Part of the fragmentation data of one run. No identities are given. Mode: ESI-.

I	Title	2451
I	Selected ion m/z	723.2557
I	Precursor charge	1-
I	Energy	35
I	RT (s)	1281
# 质荷比	相对强度
383.161	100
703.413	30
383.774	2
576.071	1
//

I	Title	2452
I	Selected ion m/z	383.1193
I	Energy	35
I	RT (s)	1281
# 质荷比	相对强度
207.113	100
323.226	76
365.265	68
174.937	48
112.938	42
321.304	29
161.073	17
128.966	14
156.932	11
247.079	8
347.310	8
172.961	8
141.040	6
158.971	6
188.947	6
265.126	6
249.233	4
295.136	4
209.204	3
131.095	3
337.977	3
303.301	2
307.328	2
279.024	2
291.290	2
193.071	2
151.036	2
119.074	1
//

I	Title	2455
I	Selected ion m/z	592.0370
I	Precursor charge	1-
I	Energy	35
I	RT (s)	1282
# 质荷比	相对强度
460.038	100
504.156	79
548.139	79
461.231	45
392.104	33
312.984	28
341.995	24
326.067	24
334.073	23
502.129	19
573.974	10
253.972	9
284.016	7
292.234	4
571.344	4
373.152	3
383.962	3
362.156	3
462.065	3
281.963	2
416.155	2
251.255	2
424.273	2
518.027	2
401.228	1
342.872	1
354.093	1
463.083	1
//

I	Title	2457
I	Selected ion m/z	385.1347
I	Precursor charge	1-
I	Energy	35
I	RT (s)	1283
# 质荷比	相对强度
339.175	100
//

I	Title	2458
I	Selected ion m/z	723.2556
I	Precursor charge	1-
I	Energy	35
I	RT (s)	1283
# 质荷比	相对强度
383.142	100
703.461	49
591.080	3
557.472	1
//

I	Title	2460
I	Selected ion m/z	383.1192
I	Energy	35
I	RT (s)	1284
# 质荷比	相对强度
365.127	100
207.085	78
323.133	60
175.022	59
112.991	56
321.219	38
156.952	16
161.016	14
339.101	12
347.196	9
247.145	5
159.013	5
130.970	4
295.070	4
307.078	3
129.077	3
154.991	3
305.297	3
142.969	3
335.176	3
336.981	2
303.214	2
117.108	2
197.108	2
341.391	2
291.011	1
277.087	1
201.021	1
//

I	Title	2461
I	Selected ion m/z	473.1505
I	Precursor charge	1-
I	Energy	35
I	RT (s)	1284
# 质荷比	相对强度
453.161	100
383.280	76
427.326	20
344.227	15
341.081	14
426.292	8
429.171	8
303.703	5
377.345	4
430.133	4
437.000	3
353.218	3
255.058	3
455.288	2
454.249	2
419.015	2
237.139	1
393.207	1
//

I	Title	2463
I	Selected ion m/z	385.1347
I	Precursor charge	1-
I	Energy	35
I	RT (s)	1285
# 质荷比	相对强度
339.208	100
//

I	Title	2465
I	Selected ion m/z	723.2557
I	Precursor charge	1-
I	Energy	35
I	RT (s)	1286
# 质荷比	相对强度
704.497	100
383.322	40
703.338	36
384.262	19
595.429	9
506.308	5
679.962	4
515.096	2
//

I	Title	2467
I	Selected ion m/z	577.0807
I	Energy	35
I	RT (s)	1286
# 质荷比	相对强度
237.012	100
531.158	10
446.085	10
449.814	8
192.945	8
447.811	5
558.434	4
410.227	4
171.074	4
492.052	3
532.945	3
292.073	3
383.344	2
//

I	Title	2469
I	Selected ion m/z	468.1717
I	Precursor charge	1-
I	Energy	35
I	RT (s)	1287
# 质荷比	相对强度
341.163	100
340.178	9
339.232	5
382.150	1
423.933	1
//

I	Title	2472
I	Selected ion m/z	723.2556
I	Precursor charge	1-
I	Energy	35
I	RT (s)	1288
# 质荷比	相对强度
703.599	100
704.478	76
383.205	55
384.153	22
706.467	6
516.339	5
591.934	5
678.025	4
557.229	4
595.344	3
594.298	2
515.226	2
561.879	2
705.836	1
//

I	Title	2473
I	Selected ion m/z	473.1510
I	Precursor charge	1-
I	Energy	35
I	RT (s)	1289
# 质荷比	相对强度
453.256	100
383.260	44
455.213	23
427.091	19
429.454	15
341.077	10
343.196	10
401.074	8
367.350	5
303.745	5
380.944	4
344.274	4
339.310	4
357.066	3
342.271	3
137.856	2
265.148	2
226.125	2
456.321	1
//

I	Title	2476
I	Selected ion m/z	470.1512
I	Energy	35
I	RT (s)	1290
# 质荷比	相对强度
341.117	100
339.147	3
179.061	1
//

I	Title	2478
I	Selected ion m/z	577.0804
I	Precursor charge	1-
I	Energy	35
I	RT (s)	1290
# 质荷比	相对强度
236.995	100
473.272	6
533.510	5
531.066	3
416.388	3
272.242	3
192.971	2
547.459	2
409.912	1
354.968	1
//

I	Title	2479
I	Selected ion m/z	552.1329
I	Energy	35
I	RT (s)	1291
# 质荷比	相对强度
383.242	100
481.432	57
462.306	56
452.392	43
247.999	42
168.119	36
207.129	26
480.162	24
505.914	24
508.417	22
212.056	21
534.616	19
516.242	18
292.973	16
459.404	14
439.839	10
//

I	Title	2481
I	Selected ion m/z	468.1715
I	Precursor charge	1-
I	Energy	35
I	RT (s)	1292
# 质荷比	相对强度
339.197	100
340.290	54
423.112	8
381.432	7
441.302	5
425.200	4
218.177	4
383.309	2
320.236	2
385.078	1
//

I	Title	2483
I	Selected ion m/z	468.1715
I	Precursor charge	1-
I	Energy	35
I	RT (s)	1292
# 质荷比	相对强度
341.259	100
340.222	13
339.182	5
385.911	3
424.052	2
179.132	2
//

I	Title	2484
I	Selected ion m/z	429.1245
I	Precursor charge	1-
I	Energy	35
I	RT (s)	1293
# 质荷比	相对强度
383.039	100
297.119	28
339.142	27
154.995	13
236.835	10
401.050	7
191.129	5
314.343	5
341.343	4
385.251	4
305.245	4
325.026	4
185.912	3
383.691	1
//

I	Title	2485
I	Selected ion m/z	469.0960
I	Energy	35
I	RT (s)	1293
# 质荷比	相对强度
339.145	100
340.155	2
425.209	2
//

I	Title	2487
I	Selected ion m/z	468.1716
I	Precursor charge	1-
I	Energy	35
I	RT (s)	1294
# 质荷比	相对强度
339.409	100
340.319	49
451.019	18
422.899	16
384.986	14
355.028	13
382.473	11
383.256	7
218.137	4
393.772	2
//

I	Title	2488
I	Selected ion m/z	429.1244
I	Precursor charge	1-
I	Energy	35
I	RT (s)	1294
# 质荷比	相对强度
383.255	100
339.157	51
237.060	32
411.235	18
341.342	12
324.897	9
340.733	9
366.915	6
297.074	6
384.959	5
282.226	5
353.141	4
190.954	3
//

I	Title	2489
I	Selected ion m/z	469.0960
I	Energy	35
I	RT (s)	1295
# 质荷比	相对强度
339.176	100
//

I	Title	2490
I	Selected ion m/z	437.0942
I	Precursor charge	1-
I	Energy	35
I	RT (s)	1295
# 质荷比	相对强度
237.096	100
391.064	23
361.235	20
308.192	13
419.144	11
393.094	11
408.955	10
333.187	7
339.237	5
345.165	4
399.204	4
363.301	3
365.329	3
306.987	2
202.134	2
426.078	2
301.966	2
353.102	2
341.204	2
306.178	1
277.333	1
393.989	1
193.192	1
241.082	1
//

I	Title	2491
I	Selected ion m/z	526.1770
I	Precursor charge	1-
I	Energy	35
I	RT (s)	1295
# 质荷比	相对强度
482.212	100
394.130	24
434.959	12
397.133	9
454.314	6
480.096	6
193.115	6
507.803	5
245.834	4
464.218	4
243.111	3
478.106	2
//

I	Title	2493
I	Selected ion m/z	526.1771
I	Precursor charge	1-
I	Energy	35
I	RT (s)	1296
# 质荷比	相对强度
481.907	100
394.063	28
397.004	9
435.693	4
240.965	4
392.216	3
//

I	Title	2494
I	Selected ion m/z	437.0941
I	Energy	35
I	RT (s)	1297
# 质荷比	相对强度
391.162	100
237.027	89
199.056	29
155.125	17
393.037	14
419.069	12
392.009	9
307.136	8
321.138	8
390.192	7
260.951	7
418.420	6
281.182	6
409.215	5
346.015	4
253.282	4
344.971	4
229.076	4
333.024	3
400.276	3
349.219	3
256.171	2
//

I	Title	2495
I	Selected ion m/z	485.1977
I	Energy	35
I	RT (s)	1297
# 质荷比	相对强度
467.181	100
145.012	85
339.176	25
144.120	18
341.144	11
439.123	9
383.257	5
421.740	4
271.916	4
236.069	3
254.272	3
395.454	3
284.978	3
404.991	3
411.062	3
384.434	2
393.061	2
270.135	2
440.273	1
173.210	1
397.357	1
//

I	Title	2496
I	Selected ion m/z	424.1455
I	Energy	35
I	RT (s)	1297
# 质荷比	相对强度
339.182	100
380.153	9
381.157	1
377.915	1
331.981	1
//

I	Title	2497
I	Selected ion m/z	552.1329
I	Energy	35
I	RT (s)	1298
# 质荷比	相对强度
211.953	100
506.220	63
508.183	58
480.407	54
383.436	47
288.063	43
385.330	34
534.332	21
460.065	19
//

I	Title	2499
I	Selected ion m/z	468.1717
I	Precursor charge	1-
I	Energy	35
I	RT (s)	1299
# 质荷比	相对强度
339.096	100
422.129	2
424.124	1
432.033	1
//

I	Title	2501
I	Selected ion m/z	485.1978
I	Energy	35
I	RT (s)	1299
# 质荷比	相对强度
467.153	100
145.086	94
339.271	44
341.292	27
439.198	19
338.661	6
383.275	5
395.409	5
353.986	3
465.033	3
422.128	3
468.061	3
385.161	2
387.278	2
212.046	2
397.349	1
336.225	1
//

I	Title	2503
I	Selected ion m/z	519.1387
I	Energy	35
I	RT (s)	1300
# 质荷比	相对强度
374.370	100
234.025	77
501.061	75
475.313	70
269.234	67
319.207	50
333.344	44
428.325	43
499.029	41
253.179	39
181.123	23
//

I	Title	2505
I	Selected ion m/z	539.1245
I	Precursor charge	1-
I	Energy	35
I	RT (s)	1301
# 质荷比	相对强度
198.922	100
503.068	7
410.248	7
407.166	5
522.558	4
154.891	4
172.912	4
376.060	3
447.360	3
495.073	3
409.289	3
367.178	2
520.977	2
//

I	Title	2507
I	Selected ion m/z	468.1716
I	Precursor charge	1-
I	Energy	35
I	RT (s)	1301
# 质荷比	相对强度
339.247	100
//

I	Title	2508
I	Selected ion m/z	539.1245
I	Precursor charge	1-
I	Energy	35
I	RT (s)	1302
# 质荷比	相对强度
199.003	100
200.015	46
495.990	20
394.194	14
328.103	9
492.679	8
505.420	8
408.261	8
411.380	8
397.123	6
156.055	5
494.406	4
317.372	4
501.399	2
360.145	2
377.229	2
522.395	2
365.838	2
//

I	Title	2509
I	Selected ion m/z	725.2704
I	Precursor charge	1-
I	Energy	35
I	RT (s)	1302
# 质荷比	相对强度
383.210	100
705.380	21
704.416	16
443.270	6
419.512	5
707.492	4
385.237	3
501.129	2
452.307	2
708.702	2
593.370	2
517.372	1
397.308	1
//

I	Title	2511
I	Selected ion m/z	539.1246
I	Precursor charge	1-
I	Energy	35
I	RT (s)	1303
# 质荷比	相对强度
199.016	100
155.109	11
479.021	5
195.074	4
519.386	4
493.182	4
447.172	3
485.194	2
494.688	2
501.325	2
410.176	1
521.095	1
330.878	1
//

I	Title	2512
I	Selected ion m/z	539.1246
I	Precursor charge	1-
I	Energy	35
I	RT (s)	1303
# 质荷比	相对强度
198.977	100
496.153	36
394.093	25
200.094	17
337.095	16
478.325	14
479.252	14
456.082	14
508.284	12
522.106	10
346.079	9
494.581	9
409.239	8
451.191	7
522.780	6
274.185	4
328.272	4
423.217	4
466.190	4
413.967	3
221.114	3
391.057	2
272.867	2
//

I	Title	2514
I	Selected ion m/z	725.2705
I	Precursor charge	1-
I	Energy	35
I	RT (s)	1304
# 质荷比	相对强度
383.259	100
704.617	57
705.606	46
385.211	18
627.217	10
661.058	8
635.293	7
221.070	6
602.459	6
487.285	5
485.456	5
443.265	3
440.959	3
563.200	3
516.966	2
//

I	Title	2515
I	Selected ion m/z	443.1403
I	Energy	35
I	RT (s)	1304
# 质荷比	相对强度
339.257	100
423.222	79
397.083	73
424.983	48
378.963	19
270.746	18
307.318	16
371.273	15
380.062	15
216.747	12
406.683	12
355.128	12
362.939	9
350.924	9
332.864	9
236.986	8
285.099	8
398.385	7
311.169	7
381.135	6
259.137	5
//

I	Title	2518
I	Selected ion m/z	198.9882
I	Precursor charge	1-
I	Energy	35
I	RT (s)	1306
# 质荷比	相对强度
154.934	100
//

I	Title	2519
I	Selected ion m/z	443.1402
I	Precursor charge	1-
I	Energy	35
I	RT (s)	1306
# 质荷比	相对强度
339.249	100
398.898	29
423.190	21
279.238	11
382.023	9
296.869	6
311.933	6
397.290	6
309.350	5
343.283	5
347.005	5
425.232	4
354.056	4
340.420	4
314.002	3
//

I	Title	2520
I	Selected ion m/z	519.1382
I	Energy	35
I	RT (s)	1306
# 质荷比	相对强度
343.286	100
421.191	69
453.389	62
254.039	62
437.255	55
475.110	53
387.360	49
331.968	49
500.958	44
476.518	41
499.340	33
//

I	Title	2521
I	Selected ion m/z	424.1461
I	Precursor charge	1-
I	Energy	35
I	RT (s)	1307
# 质荷比	相对强度
339.222	100
236.951	2
380.208	2
378.045	1
//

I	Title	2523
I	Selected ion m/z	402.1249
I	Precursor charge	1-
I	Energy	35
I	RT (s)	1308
# 质荷比	相对强度
383.818	100
356.026	50
254.050	13
315.110	11
222.057	8
283.940	6
//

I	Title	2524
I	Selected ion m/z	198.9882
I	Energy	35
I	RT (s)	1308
# 质荷比	相对强度
154.918	100
//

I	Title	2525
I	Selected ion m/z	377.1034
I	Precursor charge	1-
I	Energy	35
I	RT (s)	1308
# 质荷比	相对强度
339.168	100
341.215	36
214.924	4
339.839	2
359.013	1
//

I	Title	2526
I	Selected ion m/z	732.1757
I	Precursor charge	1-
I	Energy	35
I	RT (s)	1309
# 质荷比	相对强度
600.252	100
524.209	7
468.272	7
601.281	4
466.168	4
362.136	4
452.267	4
392.174	3
642.246	3
320.039	2
334.050	2
494.317	1
554.276	1
510.246	1
//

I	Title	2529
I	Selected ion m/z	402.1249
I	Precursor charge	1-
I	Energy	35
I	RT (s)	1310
# 质荷比	相对强度
384.174	100
297.947	54
314.210	48
270.194	42
316.248	39
312.207	39
358.314	33
//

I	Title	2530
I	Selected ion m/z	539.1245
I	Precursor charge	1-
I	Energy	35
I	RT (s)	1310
# 质荷比	相对强度
199.004	100
200.965	19
481.388	10
495.324	9
497.230	8
503.428	8
395.321	8
382.151	7
523.146	5
436.751	4
457.446	4
453.409	4
154.824	4
423.342	3
379.030	3
467.013	1
//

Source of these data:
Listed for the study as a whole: Petroselinum crispum, blank sample
Instrument: LTQ-FT (Thermo Fisher Scientific)
Run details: cultivar: Paramount; tissue: root; treatment: cultivation shelf grown; organism: Petroselinum crispum
Study: LC-MS analysis of parsley
Accession: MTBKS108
